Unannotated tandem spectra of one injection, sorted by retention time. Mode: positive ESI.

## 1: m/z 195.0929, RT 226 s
{"Mz": [98.982, 99.102, 107.087, 121.068, 122.075, 132.960, 135.044, 136.089, 151.063, 155.975, 179.102, 191.027, 193.158, 195.091], "relInt": [40, 42, 34, 38, 28, 43, 39, 32, 39, 48, 36, 26, 113, 999]}

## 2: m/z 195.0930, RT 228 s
{"Mz": [135.115, 136.086, 137.094, 168.079, 173.992, 177.058, 178.063, 179.102, 193.159, 195.092], "relInt": [41, 57, 42, 41, 59, 70, 168, 47, 93, 999]}

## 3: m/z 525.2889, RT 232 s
{"Mz": [229.139, 415.823, 449.410, 465.239, 523.260, 525.286], "relInt": [52, 81, 79, 112, 73, 999]}

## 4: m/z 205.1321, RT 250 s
{"Mz": [51.075, 102.998, 103.043, 116.979, 128.991, 144.047, 145.008, 145.108, 163.019, 169.083, 178.120, 179.015, 179.121, 181.029, 185.038, 187.118, 196.126, 205.132], "relInt": [30, 22, 30, 24, 31, 29, 54, 23, 98, 21, 448, 22, 84, 20, 23, 36, 39, 999]}

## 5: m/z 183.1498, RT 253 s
{"Mz": [101.019, 102.995, 119.026, 122.093, 123.048, 139.017, 140.968, 145.009, 146.146, 147.088, 156.138, 156.168, 157.140, 163.019, 174.990, 181.029, 181.115, 183.149], "relInt": [74, 77, 82, 88, 86, 73, 144, 233, 92, 86, 999, 74, 249, 567, 86, 85, 86, 299]}

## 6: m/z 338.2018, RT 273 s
{"Mz": [205.125, 222.938, 248.172, 277.133, 293.172, 293.949, 294.170, 302.829, 323.145, 336.064, 336.180, 338.200], "relInt": [356, 363, 445, 369, 884, 528, 363, 369, 382, 293, 458, 999]}

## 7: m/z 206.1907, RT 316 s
{"Mz": [101.017, 102.996, 114.018, 121.088, 125.924, 126.042, 137.055, 145.009, 163.018, 176.025, 176.083, 177.029, 178.117, 182.098, 187.114, 188.113, 189.088, 206.190], "relInt": [85, 69, 80, 232, 64, 57, 55, 95, 82, 56, 61, 53, 57, 62, 106, 57, 82, 999]}

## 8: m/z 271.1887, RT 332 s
{"Mz": [105.074, 107.087, 119.084, 133.099, 145.051, 149.082, 153.099, 207.086, 231.136, 251.092, 253.109, 253.155, 254.211, 260.141, 262.146, 269.171, 269.207, 271.189], "relInt": [42, 54, 62, 34, 38, 45, 34, 34, 63, 40, 32, 31, 42, 37, 34, 33, 57, 999]}

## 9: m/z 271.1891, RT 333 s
{"Mz": [112.075, 133.104, 142.038, 146.079, 185.929, 195.090, 197.078, 212.979, 213.162, 225.030, 244.130, 251.161, 251.199, 253.101, 255.150, 265.124, 269.172, 271.188], "relInt": [81, 62, 75, 76, 77, 92, 58, 76, 76, 77, 83, 57, 53, 57, 52, 52, 95, 999]}

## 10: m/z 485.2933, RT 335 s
{"Mz": [140.063, 189.132, 213.164, 227.143, 261.109, 319.239, 337.255, 412.284, 413.262, 425.166, 430.291, 448.309, 466.315, 467.323, 470.289, 471.290, 483.168, 483.355], "relInt": [266, 489, 288, 724, 523, 406, 484, 999, 428, 441, 572, 362, 912, 301, 397, 301, 314, 467]}

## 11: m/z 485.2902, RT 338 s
{"Mz": [173.096, 184.074, 213.161, 227.142, 319.243, 337.250, 338.258, 412.283, 413.276, 414.278, 430.296, 431.300, 448.304, 449.311, 466.315, 467.319, 470.288, 485.288], "relInt": [152, 334, 237, 193, 174, 323, 247, 999, 303, 212, 611, 307, 542, 186, 953, 396, 151, 764]}

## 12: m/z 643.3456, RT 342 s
{"Mz": [69.050, 237.125, 259.117, 311.177, 333.168, 334.171, 335.144, 335.179, 336.170, 337.100, 338.110, 349.139], "relInt": [78, 78, 69, 48, 999, 350, 46, 302, 67, 157, 45, 46]}

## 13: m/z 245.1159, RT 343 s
{"Mz": [132.998, 136.086, 181.031, 184.072, 193.052, 197.079, 201.051, 211.148, 223.032, 235.056, 241.043, 243.100, 243.142, 243.210, 245.115], "relInt": [48, 40, 56, 80, 44, 41, 52, 63, 48, 59, 55, 38, 47, 51, 999]}

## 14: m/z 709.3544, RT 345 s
{"Mz": [163.112, 279.090, 297.102, 357.090, 375.103, 393.113, 394.113, 395.112, 483.204, 484.204, 505.142, 523.152, 541.162, 597.226, 598.230, 653.290, 654.290, 709.350], "relInt": [473, 339, 368, 581, 655, 999, 280, 223, 547, 338, 348, 501, 387, 470, 284, 992, 492, 589]}

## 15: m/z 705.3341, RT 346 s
{"Mz": [245.115, 261.081, 279.088, 280.095, 283.081, 297.101, 298.107, 393.113, 413.149, 483.205, 484.210, 523.162, 541.172, 597.227, 598.236, 635.281, 653.284, 654.289], "relInt": [89, 350, 492, 181, 100, 275, 132, 121, 104, 999, 313, 155, 117, 263, 91, 121, 188, 104]}

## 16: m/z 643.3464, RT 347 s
{"Mz": [166.095, 181.053, 235.047, 255.125, 258.727, 261.085, 279.087, 299.137, 311.179, 331.152, 332.157, 333.168, 334.172, 335.181, 335.222, 337.103, 351.178, 417.690], "relInt": [26, 26, 29, 41, 30, 32, 32, 35, 46, 28, 34, 999, 241, 109, 35, 244, 37, 28]}

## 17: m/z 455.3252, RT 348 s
{"Mz": [124.999, 156.076, 169.088, 171.105, 184.074, 185.081, 217.123, 225.096, 233.080, 235.089, 272.266, 275.121, 281.164, 319.164, 369.174, 415.025, 452.242, 455.325], "relInt": [161, 88, 74, 66, 999, 54, 79, 70, 109, 55, 74, 73, 66, 80, 51, 72, 68, 445]}

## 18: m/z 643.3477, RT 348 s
{"Mz": [220.105, 271.119, 277.113, 292.896, 315.107, 317.169, 331.152, 333.167, 334.174, 335.183, 336.191, 337.106, 338.112, 349.116, 419.229, 439.886, 533.227, 641.374], "relInt": [48, 34, 47, 36, 24, 29, 45, 999, 230, 130, 24, 192, 56, 44, 24, 37, 24, 27]}

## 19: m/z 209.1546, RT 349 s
{"Mz": [105.070, 107.084, 109.100, 123.079, 124.054, 135.077, 137.101, 151.075, 165.089, 165.166, 177.088, 179.106, 184.076, 193.122, 193.185, 194.127, 207.178, 209.153], "relInt": [102, 74, 103, 91, 65, 123, 72, 141, 105, 65, 66, 188, 62, 101, 85, 151, 96, 999]}

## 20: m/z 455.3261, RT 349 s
{"Mz": [78.061, 98.979, 124.998, 166.068, 184.073, 185.079, 267.114, 279.072, 345.214, 428.173, 452.225, 453.230], "relInt": [53, 84, 60, 48, 999, 204, 49, 48, 50, 53, 36, 60]}

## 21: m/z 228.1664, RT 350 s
{"Mz": [95.088, 98.981, 104.105, 109.101, 113.054, 123.115, 125.000, 166.061, 175.149, 184.074, 185.077, 186.082, 209.120, 209.154, 210.158, 219.162, 225.094], "relInt": [32, 32, 26, 28, 143, 28, 122, 29, 24, 999, 32, 25, 21, 52, 83, 69, 28]}

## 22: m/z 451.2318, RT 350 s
{"Mz": [104.105, 123.083, 124.999, 166.059, 184.074, 246.123, 293.151, 295.167, 303.105, 373.182, 384.666, 433.325, 449.238, 451.228], "relInt": [31, 41, 55, 58, 999, 45, 41, 31, 29, 36, 51, 32, 90, 179]}

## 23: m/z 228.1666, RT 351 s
{"Mz": [98.985, 104.109, 113.053, 125.001, 166.061, 184.074, 185.078, 198.135, 209.157, 210.156, 212.064, 219.161, 228.168], "relInt": [29, 29, 180, 69, 37, 999, 49, 25, 53, 33, 23, 111, 73]}

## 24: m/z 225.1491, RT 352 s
{"Mz": [104.110, 113.054, 124.998, 135.120, 149.024, 150.030, 165.090, 169.087, 177.057, 177.128, 184.073, 205.119, 209.114, 210.127, 223.088, 223.136, 223.166, 225.150], "relInt": [50, 151, 128, 73, 176, 61, 61, 56, 44, 61, 999, 52, 55, 72, 74, 86, 111, 346]}

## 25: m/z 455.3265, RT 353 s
{"Mz": [125.000, 184.074, 185.075, 455.323], "relInt": [145, 999, 89, 207]}

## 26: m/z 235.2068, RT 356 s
{"Mz": [54.955, 105.071, 109.064, 111.915, 113.055, 122.073, 123.079, 125.000, 135.080, 145.064, 147.020, 154.124, 177.128, 184.074, 218.999, 233.086, 233.160, 235.205], "relInt": [33, 35, 63, 33, 57, 62, 131, 50, 63, 32, 35, 32, 47, 92, 33, 39, 35, 999]}

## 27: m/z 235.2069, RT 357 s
{"Mz": [95.086, 105.070, 107.086, 109.065, 113.054, 119.083, 122.074, 123.081, 124.081, 135.078, 149.094, 166.067, 184.075, 205.046, 223.154, 233.187, 233.215, 235.206], "relInt": [33, 29, 38, 36, 25, 26, 124, 145, 26, 68, 30, 33, 106, 31, 26, 42, 39, 999]}

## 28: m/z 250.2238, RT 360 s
{"Mz": [102.998, 105.072, 109.064, 136.088, 137.094, 137.118, 148.112, 149.096, 151.108, 151.148, 163.110, 166.123, 173.156, 184.075, 205.117, 207.171, 217.091, 250.222], "relInt": [166, 174, 157, 269, 554, 195, 166, 345, 214, 157, 318, 271, 231, 157, 163, 152, 160, 999]}

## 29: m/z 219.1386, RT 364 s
{"Mz": [105.069, 107.049, 107.086, 109.064, 111.077, 119.085, 120.093, 125.001, 131.085, 135.079, 136.089, 143.083, 161.098, 163.075, 163.148, 184.074, 191.141, 219.137], "relInt": [60, 52, 53, 103, 58, 105, 51, 78, 55, 62, 61, 123, 95, 285, 56, 152, 53, 999]}

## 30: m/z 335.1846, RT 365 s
{"Mz": [93.071, 133.031, 145.104, 148.987, 149.062, 155.991, 159.117, 165.125, 205.087, 220.104, 255.140, 277.106, 297.138, 303.764, 317.178, 333.168, 333.273, 335.182], "relInt": [23, 25, 42, 24, 28, 24, 24, 25, 32, 28, 24, 24, 28, 28, 60, 726, 32, 999]}

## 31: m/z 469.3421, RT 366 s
{"Mz": [125.000, 143.087, 156.140, 184.073, 185.078, 195.169, 243.101, 245.075, 245.150, 253.137, 333.160, 335.186, 446.135, 448.259, 450.205, 467.227, 467.285, 469.336], "relInt": [72, 31, 31, 999, 93, 32, 27, 47, 26, 32, 81, 35, 35, 26, 25, 45, 47, 290]}

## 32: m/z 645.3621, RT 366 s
{"Mz": [220.106, 277.105, 281.097, 295.191, 317.168, 330.228, 333.167, 334.172, 335.182, 336.186, 336.228, 337.105, 337.195, 338.110], "relInt": [31, 26, 25, 23, 23, 21, 922, 281, 999, 168, 25, 263, 28, 55]}

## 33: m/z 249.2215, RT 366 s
{"Mz": [82.973, 87.103, 102.998, 105.047, 135.079, 136.089, 137.095, 155.152, 165.062, 167.100, 177.125, 184.072, 190.077, 207.174, 247.130, 247.176, 247.206, 249.222], "relInt": [82, 85, 77, 74, 125, 81, 124, 79, 75, 74, 120, 94, 74, 90, 94, 74, 297, 999]}

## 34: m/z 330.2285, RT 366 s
{"Mz": [107.087, 123.052, 133.097, 149.062, 165.165, 175.031, 179.105, 193.118, 211.133, 239.130, 253.105, 267.191, 268.200, 277.168, 295.189, 295.235, 309.115, 322.670], "relInt": [238, 255, 255, 613, 201, 588, 251, 452, 226, 460, 259, 744, 267, 214, 999, 226, 259, 275]}

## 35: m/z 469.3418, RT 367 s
{"Mz": [124.999, 136.169, 156.135, 184.073, 185.076, 186.084, 245.078, 245.111, 245.152, 247.126, 260.190, 262.151, 351.185, 368.164, 410.277, 427.160, 458.733, 469.340], "relInt": [103, 41, 60, 999, 146, 30, 35, 37, 57, 35, 29, 44, 39, 54, 50, 34, 38, 432]}

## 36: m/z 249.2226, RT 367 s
{"Mz": [93.071, 105.899, 109.062, 121.092, 135.082, 136.087, 137.096, 138.101, 149.096, 150.101, 152.943, 163.109, 180.098, 184.074, 207.184, 247.163, 247.205, 249.221], "relInt": [18, 17, 18, 16, 32, 135, 50, 19, 81, 20, 16, 33, 19, 34, 24, 39, 49, 999]}

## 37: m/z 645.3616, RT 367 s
{"Mz": [123.052, 149.062, 312.157, 333.168, 333.241, 334.173, 335.181, 336.187, 337.102, 337.186, 337.241, 338.107, 349.235, 368.676, 453.178, 511.753, 565.281, 643.257], "relInt": [63, 56, 62, 999, 60, 190, 541, 155, 901, 79, 58, 105, 77, 63, 62, 65, 51, 48]}

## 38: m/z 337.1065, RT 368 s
{"Mz": [165.126, 177.127, 184.076, 219.136, 239.089, 263.186, 267.072, 275.205, 293.172, 294.180, 317.170, 319.193, 331.132, 334.164, 334.964, 335.183, 335.288, 337.105], "relInt": [28, 28, 23, 28, 26, 63, 34, 24, 24, 21, 31, 38, 24, 34, 23, 483, 86, 999]}

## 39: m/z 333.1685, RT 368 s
{"Mz": [105.033, 107.089, 133.102, 149.059, 163.116, 175.075, 184.072, 234.130, 272.130, 287.139, 300.172, 308.893, 311.349, 313.156, 331.153, 331.177, 331.259, 333.168], "relInt": [144, 177, 73, 413, 84, 97, 181, 108, 119, 121, 77, 77, 119, 150, 130, 77, 153, 999]}

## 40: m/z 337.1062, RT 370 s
{"Mz": [125.005, 133.102, 192.108, 220.099, 231.111, 250.156, 259.133, 271.199, 281.012, 317.285, 329.699, 335.182, 335.257, 335.293, 337.105], "relInt": [28, 45, 23, 32, 32, 28, 44, 31, 30, 26, 35, 255, 47, 77, 999]}

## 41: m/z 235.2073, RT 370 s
{"Mz": [108.078, 113.054, 120.064, 122.072, 123.081, 124.079, 125.000, 134.095, 135.082, 184.074, 185.077, 186.080, 205.146, 217.165, 220.205, 226.172, 233.188, 235.206], "relInt": [35, 179, 46, 80, 45, 30, 90, 59, 30, 999, 64, 40, 44, 64, 32, 50, 34, 641]}

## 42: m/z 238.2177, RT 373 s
{"Mz": [105.032, 107.088, 108.083, 109.120, 119.090, 122.098, 124.077, 126.092, 137.094, 138.090, 165.058, 167.115, 184.073, 185.052, 206.189, 220.204, 236.208, 238.217], "relInt": [80, 89, 58, 45, 46, 105, 66, 162, 78, 61, 76, 47, 68, 55, 76, 60, 172, 999]}

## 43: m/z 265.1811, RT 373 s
{"Mz": [95.084, 107.091, 110.082, 113.128, 159.016, 163.108, 167.094, 171.092, 191.138, 209.117, 235.133, 236.133, 249.107, 249.181, 250.156, 263.161, 263.237, 265.181], "relInt": [71, 73, 68, 69, 69, 205, 76, 76, 73, 111, 101, 71, 83, 103, 215, 103, 438, 999]}

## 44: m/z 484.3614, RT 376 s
{"Mz": [109.915, 121.136, 125.004, 165.128, 184.073, 185.080, 237.109, 273.221, 333.172, 370.209, 401.340, 402.338, 463.291, 464.281, 465.279, 481.294, 482.296, 484.355], "relInt": [67, 70, 119, 67, 999, 94, 97, 84, 126, 80, 89, 88, 131, 145, 92, 319, 86, 190]}

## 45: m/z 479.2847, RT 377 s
{"Mz": [133.100, 147.116, 162.134, 172.121, 173.132, 184.073, 185.133, 257.190, 333.165, 355.187, 399.327, 401.342, 421.267, 461.272, 462.270, 463.283, 464.286, 479.282], "relInt": [131, 125, 106, 125, 112, 999, 155, 111, 255, 150, 278, 379, 108, 437, 258, 404, 201, 362]}

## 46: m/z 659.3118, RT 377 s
{"Mz": [275.063, 293.066, 311.082, 333.163, 334.172, 349.141, 349.200, 350.141, 351.157, 351.216, 353.192, 367.142, 368.155, 385.154, 573.275, 641.308, 646.334, 659.309], "relInt": [101, 100, 205, 500, 147, 999, 129, 350, 169, 84, 95, 320, 90, 212, 88, 90, 87, 749]}

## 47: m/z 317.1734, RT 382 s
{"Mz": [105.034, 149.059, 149.133, 150.065, 151.070, 159.114, 182.112, 195.172, 208.139, 211.115, 259.104, 275.163, 286.141, 298.280, 315.156, 315.188, 315.275, 317.172], "relInt": [171, 999, 70, 66, 67, 70, 74, 70, 73, 64, 107, 67, 74, 112, 433, 99, 70, 332]}

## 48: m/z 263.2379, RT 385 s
{"Mz": [123.076, 131.082, 136.088, 137.094, 149.096, 150.106, 151.111, 156.095, 163.112, 205.160, 219.173, 235.135, 250.156, 261.111, 261.145, 261.183, 261.222, 263.237], "relInt": [45, 41, 89, 55, 102, 81, 133, 45, 102, 47, 41, 59, 105, 53, 60, 78, 80, 999]}

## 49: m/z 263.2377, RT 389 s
{"Mz": [54.054, 95.089, 121.108, 122.093, 136.090, 137.101, 149.096, 150.101, 163.114, 189.125, 190.184, 223.026, 250.150, 252.110, 261.132, 261.186, 261.220, 263.237], "relInt": [60, 71, 61, 63, 81, 95, 69, 53, 52, 52, 60, 55, 85, 65, 87, 64, 257, 999]}

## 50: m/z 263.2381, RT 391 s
{"Mz": [121.085, 123.079, 133.105, 136.088, 149.095, 150.101, 161.094, 163.113, 201.152, 220.084, 236.202, 243.137, 247.169, 261.110, 261.143, 261.184, 261.224, 263.237], "relInt": [59, 61, 65, 160, 110, 161, 118, 130, 77, 94, 61, 67, 93, 86, 105, 124, 154, 999]}

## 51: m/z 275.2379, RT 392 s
{"Mz": [125.006, 136.087, 149.099, 159.118, 161.099, 177.126, 191.142, 233.063, 233.084, 233.108, 233.197, 245.227, 247.142, 273.117, 273.182, 273.227, 273.263, 275.236], "relInt": [59, 132, 168, 58, 66, 64, 75, 61, 60, 60, 63, 58, 62, 65, 104, 85, 75, 999]}

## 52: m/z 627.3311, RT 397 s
{"Mz": [243.976, 281.101, 317.171, 320.169, 321.129, 331.155, 333.165, 334.175, 335.181, 337.104, 338.108, 339.135, 369.171, 407.780, 498.150, 570.154, 596.320, 613.325], "relInt": [51, 71, 82, 44, 47, 78, 999, 250, 95, 678, 103, 53, 47, 53, 53, 51, 47, 53]}

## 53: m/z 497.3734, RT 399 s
{"Mz": [66.003, 119.085, 124.999, 137.097, 184.073, 185.077, 186.082, 187.149, 227.138, 230.119, 276.912, 290.216, 301.179, 306.226, 359.259, 360.255, 438.301, 497.371], "relInt": [21, 21, 71, 28, 999, 87, 36, 24, 23, 22, 22, 23, 29, 22, 161, 40, 41, 422]}

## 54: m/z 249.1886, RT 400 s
{"Mz": [113.053, 123.079, 124.999, 135.083, 140.113, 153.172, 181.176, 184.073, 184.122, 185.076, 187.084, 198.138, 231.177, 233.157, 240.185, 247.134, 247.170, 249.187], "relInt": [163, 53, 114, 30, 40, 32, 32, 999, 33, 72, 39, 59, 73, 34, 137, 40, 43, 284]}

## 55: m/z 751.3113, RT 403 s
{"Mz": [135.115, 175.035, 184.076, 205.083, 337.106, 387.101, 435.233, 437.192, 438.196, 438.282, 439.197, 441.217], "relInt": [60, 93, 57, 39, 93, 59, 51, 999, 275, 40, 113, 42]}

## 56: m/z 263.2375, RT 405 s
{"Mz": [85.035, 136.084, 137.058, 152.074, 163.114, 164.143, 210.118, 219.144, 219.183, 223.036, 227.012, 245.188, 247.208, 261.107, 261.141, 261.181, 261.217, 263.236], "relInt": [81, 70, 69, 77, 166, 131, 81, 77, 145, 73, 82, 68, 65, 145, 135, 141, 85, 999]}

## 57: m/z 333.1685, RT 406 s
{"Mz": [109.103, 149.058, 150.063, 166.029, 172.829, 183.098, 231.141, 253.065, 273.125, 275.148, 296.193, 315.206, 330.300, 331.074, 331.147, 331.191, 331.273, 333.166], "relInt": [58, 229, 48, 58, 55, 55, 44, 46, 44, 42, 55, 50, 43, 44, 114, 108, 76, 999]}

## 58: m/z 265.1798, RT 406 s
{"Mz": [97.857, 122.101, 123.079, 128.063, 135.111, 151.072, 177.131, 187.099, 189.088, 190.086, 218.191, 220.176, 236.225, 249.181, 250.187, 263.200, 263.236, 265.178], "relInt": [84, 98, 114, 138, 84, 100, 80, 172, 128, 130, 130, 87, 81, 151, 84, 140, 999, 493]}

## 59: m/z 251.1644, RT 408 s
{"Mz": [124.074, 139.039, 141.153, 177.090, 189.171, 191.138, 194.090, 195.101, 196.102, 220.214, 233.149, 233.188, 235.201, 249.109, 249.153, 249.185, 249.221, 251.163], "relInt": [65, 70, 62, 63, 63, 96, 69, 219, 123, 80, 112, 67, 86, 74, 65, 71, 280, 999]}

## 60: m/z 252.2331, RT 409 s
{"Mz": [112.075, 121.092, 123.076, 125.095, 137.094, 140.108, 142.047, 168.138, 191.148, 192.171, 195.101, 217.155, 220.201, 232.129, 235.170, 235.203, 250.216, 252.231], "relInt": [67, 65, 64, 108, 116, 68, 73, 107, 73, 69, 105, 73, 156, 77, 127, 81, 118, 999]}

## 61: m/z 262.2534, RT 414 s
{"Mz": [121.089, 123.080, 134.099, 135.073, 135.103, 136.086, 149.094, 161.099, 194.156, 209.121, 209.192, 219.136, 220.141, 232.204, 249.145, 260.069, 262.253], "relInt": [104, 126, 36, 42, 33, 69, 59, 45, 47, 38, 37, 39, 43, 44, 34, 48, 999]}

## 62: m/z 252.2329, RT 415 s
{"Mz": [121.100, 137.113, 137.138, 148.112, 150.128, 164.995, 167.119, 177.155, 179.105, 184.071, 192.170, 195.107, 229.944, 234.220, 235.169, 250.187, 250.220, 252.230], "relInt": [124, 91, 66, 71, 141, 89, 73, 74, 71, 123, 100, 68, 82, 113, 106, 97, 146, 999]}

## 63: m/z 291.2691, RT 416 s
{"Mz": [105.032, 133.068, 145.104, 149.105, 153.054, 156.084, 156.970, 161.102, 163.111, 177.128, 197.094, 235.193, 253.066, 274.187, 289.215, 289.255, 289.292, 291.268], "relInt": [32, 44, 34, 55, 39, 43, 36, 40, 33, 32, 44, 44, 33, 38, 57, 147, 64, 999]}

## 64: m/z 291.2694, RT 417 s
{"Mz": [111.081, 136.086, 149.097, 150.100, 163.116, 163.929, 164.124, 177.087, 177.125, 207.164, 221.118, 245.108, 266.215, 283.142, 289.139, 289.178, 289.253, 291.268], "relInt": [42, 45, 56, 41, 64, 42, 59, 91, 49, 50, 51, 49, 45, 52, 82, 126, 179, 999]}

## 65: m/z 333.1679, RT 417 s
{"Mz": [68.887, 105.033, 117.968, 148.900, 149.059, 150.063, 155.087, 195.080, 215.129, 221.114, 285.167, 287.204, 291.065, 291.191, 306.143, 313.079, 331.081, 333.166], "relInt": [63, 306, 68, 71, 999, 91, 56, 92, 62, 64, 65, 55, 106, 57, 67, 62, 108, 655]}

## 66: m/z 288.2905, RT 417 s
{"Mz": [129.068, 139.833, 147.083, 149.095, 159.118, 166.093, 235.207, 247.128, 248.134, 251.196, 252.269, 262.148, 268.152, 270.285, 271.284, 282.112, 286.287, 288.289], "relInt": [242, 242, 266, 349, 206, 238, 214, 654, 480, 202, 254, 234, 242, 353, 186, 246, 254, 999]}

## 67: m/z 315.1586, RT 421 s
{"Mz": [94.971, 105.034, 149.059, 150.061, 180.107, 187.122, 217.974, 220.105, 225.041, 257.912, 259.121, 259.169, 282.277, 297.181, 300.293, 313.172, 313.259, 315.156], "relInt": [80, 276, 999, 162, 76, 78, 76, 92, 92, 74, 106, 75, 228, 91, 79, 166, 180, 188]}

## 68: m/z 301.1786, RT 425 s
{"Mz": [107.048, 109.099, 118.074, 133.099, 145.102, 147.116, 160.118, 160.951, 179.104, 193.025, 218.124, 253.194, 276.168, 279.088, 281.250, 299.159, 299.203, 301.177], "relInt": [42, 38, 26, 40, 27, 38, 29, 28, 27, 27, 25, 29, 27, 28, 27, 88, 33, 999]}

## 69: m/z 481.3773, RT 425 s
{"Mz": [184.073, 185.077, 203.117, 203.140, 296.166, 299.162, 301.178, 302.179, 311.255, 325.714, 336.122, 343.222, 351.141, 427.192, 458.078, 478.324, 479.347, 481.372], "relInt": [999, 80, 49, 47, 43, 37, 366, 93, 83, 47, 47, 46, 43, 34, 51, 119, 54, 368]}

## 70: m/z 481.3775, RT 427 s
{"Mz": [124.998, 156.068, 176.158, 184.073, 185.076, 186.079, 197.005, 301.174, 302.183, 311.260, 312.265, 353.231, 427.180, 448.230, 462.350, 478.329, 479.334, 481.377], "relInt": [86, 41, 43, 999, 98, 57, 44, 175, 99, 64, 59, 46, 51, 41, 71, 81, 45, 440]}

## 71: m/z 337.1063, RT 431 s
{"Mz": [91.052, 138.093, 184.072, 191.178, 202.112, 211.117, 221.114, 251.810, 301.217, 317.243, 319.225, 320.293, 327.925, 334.145, 335.142, 335.191, 335.280, 337.105], "relInt": [30, 30, 29, 31, 34, 29, 52, 30, 46, 45, 44, 34, 32, 31, 46, 34, 34, 999]}

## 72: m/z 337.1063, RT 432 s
{"Mz": [91.052, 121.066, 133.068, 151.088, 161.062, 181.110, 191.104, 193.124, 257.165, 273.222, 293.134, 293.172, 306.278, 327.007, 335.184, 335.227, 335.298, 337.105], "relInt": [48, 39, 33, 30, 31, 24, 25, 31, 37, 22, 31, 39, 35, 30, 70, 104, 26, 999]}

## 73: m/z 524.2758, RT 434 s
{"Mz": [91.053, 107.082, 119.086, 120.962, 131.086, 157.046, 164.006, 184.072, 185.131, 201.162, 267.206, 303.192, 328.263, 385.274, 387.252, 388.254, 481.227, 524.273], "relInt": [44, 42, 63, 47, 62, 56, 46, 47, 42, 47, 47, 43, 70, 72, 999, 60, 110, 361]}

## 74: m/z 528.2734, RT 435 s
{"Mz": [103.036, 133.101, 145.103, 159.117, 171.115, 197.135, 244.056, 251.197, 303.156, 385.273, 386.266, 387.252, 388.255, 389.254, 441.188, 525.264, 526.287, 528.272], "relInt": [94, 60, 64, 85, 47, 51, 58, 66, 48, 189, 83, 999, 249, 56, 52, 75, 48, 135]}

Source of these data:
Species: Cyanobacteria
Instrument: maXis
Preparation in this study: Crude extracts of field-collected cyanobacteria analysed by LC-MS/MS on a Bruker maXis instrument.
Sample: method: maXis LC-MS/MS; material: field-collected marine cyanobacteria crude extract
Data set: Marine Cyanobacteria of Panamanian and Red Sea Origin
Keywords: cyanobacteria
